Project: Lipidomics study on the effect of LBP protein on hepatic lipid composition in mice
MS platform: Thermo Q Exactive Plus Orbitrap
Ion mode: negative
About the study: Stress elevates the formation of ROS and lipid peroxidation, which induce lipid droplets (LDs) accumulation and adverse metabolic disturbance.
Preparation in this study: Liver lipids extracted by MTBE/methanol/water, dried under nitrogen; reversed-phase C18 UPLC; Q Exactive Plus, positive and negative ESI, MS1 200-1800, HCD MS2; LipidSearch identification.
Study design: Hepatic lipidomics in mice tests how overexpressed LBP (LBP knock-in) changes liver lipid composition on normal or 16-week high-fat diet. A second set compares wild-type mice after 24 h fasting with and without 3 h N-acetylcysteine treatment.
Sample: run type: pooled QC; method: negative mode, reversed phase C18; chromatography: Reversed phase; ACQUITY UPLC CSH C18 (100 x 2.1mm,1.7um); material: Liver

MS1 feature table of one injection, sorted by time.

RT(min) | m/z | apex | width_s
7.17 | 973.467 | 9.9e4 | 7
7.17 | 672.389 | 8.8e4 | 7
7.17 | 801.542 | 7.9e4 | 10
7.19 | 712.428 | 6.8e5 | 7
7.19 | 866.557 | 2.2e5 | 8
7.19 | 949.508 | 2.1e5 | 6
7.19 | 902.544 | 1.6e5 | 8
7.19 | 780.416 | 1.2e5 | 6
7.19 | 564.404 | 8.0e4 | 7
7.19 | 456.188 | 7.6e4 | 6
7.22 | 892.532 | 6.0e5 | 7
7.22 | 782.534 | 5.7e5 | 7
7.22 | 780.518 | 3.1e5 | 10
7.22 | 960.520 | 2.2e5 | 7
7.22 | 764.523 | 1.9e5 | 6
7.22 | 206.136 | 1.5e5 | 7
7.22 | 814.521 | 1.5e5 | 8
7.22 | 718.430 | 7.8e4 | 10
7.24 | 842.556 | 3.6e5 | 8
7.24 | 694.430 | 3.0e5 | 7
7.24 | 664.420 | 2.4e5 | 7
7.24 | 722.499 | 2.0e5 | 7
7.24 | 813.514 | 1.4e5 | 8
7.24 | 902.496 | 1.3e5 | 7
7.24 | 688.421 | 9.3e4 | 7
7.24 | 1028.512 | 7.7e4 | 10
7.26 | 701.428 | 5.2e5 | 4
7.26 | 966.549 | 4.2e5 | 7
7.26 | 1253.772 | 2.9e5 | 4
7.26 | 806.534 | 2.9e5 | 8
7.26 | 810.530 | 1.5e5 | 6
7.26 | 1321.759 | 1.4e5 | 6
7.26 | 1244.745 | 1.1e5 | 6
7.26 | 1034.536 | 1.0e5 | 6
7.26 | 224.640 | 1.0e5 | 6
7.29 | 632.494 | 1.2e6 | 8
7.29 | 916.533 | 7.5e5 | 10
7.29 | 984.520 | 2.1e5 | 11
7.29 | 788.523 | 1.9e5 | 8
7.29 | 904.601 | 1.9e5 | 7
7.29 | 212.136 | 1.8e5 | 11
7.29 | 792.540 | 1.6e5 | 7
7.29 | 804.518 | 1.4e5 | 12
7.29 | 838.519 | 1.3e5 | 10
7.29 | 616.362 | 1.2e5 | 6
7.29 | 619.386 | 1.2e5 | 6
7.29 | 212.387 | 8.9e4 | 8
7.29 | 818.598 | 8.1e4 | 7
7.29 | 212.143 | 7.9e4 | 8
7.31 | 839.505 | 5.9e5 | 7
7.31 | 816.518 | 5.4e5 | 6
7.31 | 907.538 | 3.0e5 | 8
7.31 | 907.492 | 1.4e5 | 8
7.31 | 820.567 | 8.1e4 | 11
7.33 | 792.582 | 7.4e5 | 7
7.33 | 1135.709 | 6.9e5 | 6
7.33 | 894.587 | 2.1e5 | 6
7.33 | 456.219 | 1.0e5 | 6
7.35 | 743.487 | 4.0e5 | 8
7.35 | 924.577 | 3.9e5 | 7
7.35 | 411.221 | 3.7e5 | 6
7.35 | 526.448 | 3.4e5 | 7
7.35 | 437.236 | 2.6e5 | 6
7.35 | 728.487 | 2.5e5 | 7
7.38 | 748.514 | 7.5e5 | 8
7.38 | 778.503 | 7.4e5 | 10
7.38 | 871.550 | 6.7e5 | 10
7.38 | 847.551 | 3.8e5 | 8
7.38 | 754.503 | 1.7e5 | 15
7.38 | 789.517 | 1.6e5 | 14
7.38 | 731.489 | 1.0e5 | 7
7.38 | 833.535 | 9.1e4 | 11
7.38 | 516.419 | 8.8e4 | 6
7.38 | 482.234 | 8.3e4 | 6
7.38 | 361.163 | 7.8e4 | 32
7.40 | 839.536 | 5.0e5 | 8
7.40 | 749.548 | 2.0e5 | 7
7.42 | 786.531 | 7.8e4 | 14
7.45 | 826.405 | 3.7e5 | 5
7.45 | 710.477 | 3.1e5 | 8
7.45 | 866.516 | 2.7e5 | 8
7.45 | 873.553 | 1.7e5 | 14
7.45 | 1133.693 | 1.5e5 | 7
7.45 | 576.331 | 1.4e5 | 7
7.47 | 933.626 | 1.2e6 | 7
7.47 | 925.508 | 1.0e6 | 7
7.47 | 712.429 | 7.1e5 | 5
7.47 | 923.596 | 6.8e5 | 5
7.47 | 456.187 | 4.7e5 | 7
7.47 | 950.616 | 3.7e5 | 5
7.47 | 1047.602 | 2.1e5 | 5
7.47 | 993.494 | 2.0e5 | 7
7.47 | 702.399 | 1.9e5 | 5
7.47 | 861.490 | 1.7e5 | 7
7.47 | 1001.611 | 1.3e5 | 5
7.47 | 232.931 | 1.3e5 | 7
7.47 | 1061.487 | 8.4e4 | 5
7.49 | 231.931 | 1.4e6 | 8
7.49 | 1119.715 | 8.1e5 | 5
7.49 | 214.380 | 6.2e5 | 7
7.49 | 812.547 | 4.2e5 | 5
7.49 | 214.631 | 3.1e5 | 8
7.49 | 214.386 | 2.7e5 | 7
7.49 | 390.870 | 2.1e5 | 12
7.49 | 887.619 | 1.7e5 | 5
7.49 | 757.505 | 1.6e5 | 8
7.49 | 214.637 | 1.3e5 | 7
7.49 | 271.191 | 8.9e4 | 23
7.49 | 243.160 | 7.8e4 | 76
7.49 | 229.937 | 7.6e4 | 5
7.51 | 218.640 | 5.0e5 | 8
7.51 | 1704.121 | 3.7e5 | 7
7.51 | 1687.079 | 3.6e5 | 7
7.51 | 218.891 | 2.8e5 | 7
7.51 | 218.647 | 2.2e5 | 7
7.51 | 1010.537 | 1.9e5 | 10
7.51 | 864.533 | 1.9e5 | 8
7.51 | 948.564 | 1.2e5 | 6
7.51 | 218.898 | 1.2e5 | 10
7.54 | 942.549 | 1.3e6 | 7
7.54 | 804.519 | 7.8e5 | 8
7.54 | 552.464 | 2.4e5 | 6
7.54 | 693.471 | 1.2e5 | 5
7.54 | 521.403 | 9.9e4 | 15
7.56 | 602.483 | 1.1e6 | 7
7.56 | 1590.053 | 1.9e5 | 5
7.56 | 669.495 | 1.8e5 | 10
7.58 | 828.480 | 5.8e5 | 9
7.58 | 816.518 | 4.3e5 | 8
7.58 | 918.549 | 3.4e5 | 7
7.58 | 764.525 | 2.4e5 | 10
7.58 | 896.468 | 1.4e5 | 10
7.58 | 783.538 | 1.4e5 | 14
7.58 | 1654.103 | 1.2e5 | 7
7.58 | 206.387 | 1.1e5 | 7
7.60 | 397.332 | 4.0e5 | 7
7.60 | 786.532 | 3.3e5 | 7
7.60 | 206.136 | 2.0e5 | 8
7.60 | 951.524 | 1.9e5 | 12
7.60 | 220.884 | 1.5e5 | 8
7.60 | 423.348 | 1.3e5 | 7
7.60 | 1540.037 | 1.2e5 | 7
7.60 | 759.518 | 1.2e5 | 12
7.60 | 217.014 | 1.1e5 | 69
7.60 | 960.522 | 9.6e4 | 10
7.60 | 1604.091 | 8.4e4 | 5
7.63 | 870.586 | 2.4e5 | 11
7.63 | 301.218 | 1.8e5 | 8
7.63 | 830.533 | 1.5e5 | 7
7.63 | 212.136 | 1.5e5 | 7
7.63 | 832.514 | 1.4e5 | 27
7.63 | 638.477 | 9.2e4 | 7
7.63 | 771.564 | 9.1e4 | 7
7.63 | 1614.064 | 7.7e4 | 5
7.65 | 935.641 | 6.6e5 | 5
7.65 | 842.516 | 4.3e5 | 8
7.65 | 916.532 | 3.3e5 | 8
7.65 | 925.612 | 2.7e5 | 5
7.65 | 714.508 | 1.8e5 | 8
7.65 | 842.556 | 1.8e5 | 5
7.65 | 208.380 | 1.7e5 | 7
7.65 | 375.290 | 1.3e5 | 4
7.65 | 910.505 | 1.2e5 | 5
7.65 | 229.025 | 9.5e4 | 70
7.65 | 1564.045 | 8.4e4 | 5
7.65 | 739.504 | 7.7e4 | 19
7.67 | 901.506 | 3.4e5 | 7
7.67 | 646.509 | 1.8e5 | 8
7.67 | 695.511 | 1.7e5 | 10
7.67 | 261.134 | 9.3e4 | 65
7.69 | 844.570 | 2.6e5 | 8
7.69 | 815.533 | 2.2e5 | 12
7.69 | 694.430 | 8.2e4 | 7
7.72 | 892.534 | 9.7e5 | 8
7.72 | 719.487 | 8.1e5 | 8
7.72 | 873.566 | 6.9e5 | 7
7.72 | 904.533 | 3.8e5 | 4
7.74 | 1189.757 | 7.2e5 | 6
7.74 | 877.216 | 6.7e5 | 6
7.74 | 239.059 | 2.5e5 | 6
7.74 | 223.028 | 2.2e5 | 7
7.74 | 818.533 | 1.8e5 | 13
7.74 | 814.543 | 1.3e5 | 7
7.74 | 895.539 | 1.3e5 | 11
7.74 | 229.144 | 8.7e4 | 55
7.76 | 868.532 | 1.1e6 | 7
7.76 | 710.478 | 7.4e5 | 8
7.76 | 805.524 | 2.6e5 | 10
7.76 | 369.337 | 1.6e5 | 13
7.76 | 909.551 | 1.6e5 | 12
7.76 | 673.530 | 1.3e5 | 6
7.79 | 782.498 | 1.3e6 | 30
7.79 | 766.502 | 8.8e5 | 8
7.79 | 200.136 | 5.3e5 | 11
7.79 | 740.524 | 4.6e5 | 10
7.79 | 806.535 | 4.4e5 | 18
7.79 | 1556.088 | 2.6e5 | 10
7.79 | 1542.052 | 2.6e5 | 15
7.79 | 200.387 | 2.4e5 | 11
7.79 | 200.142 | 2.2e5 | 11
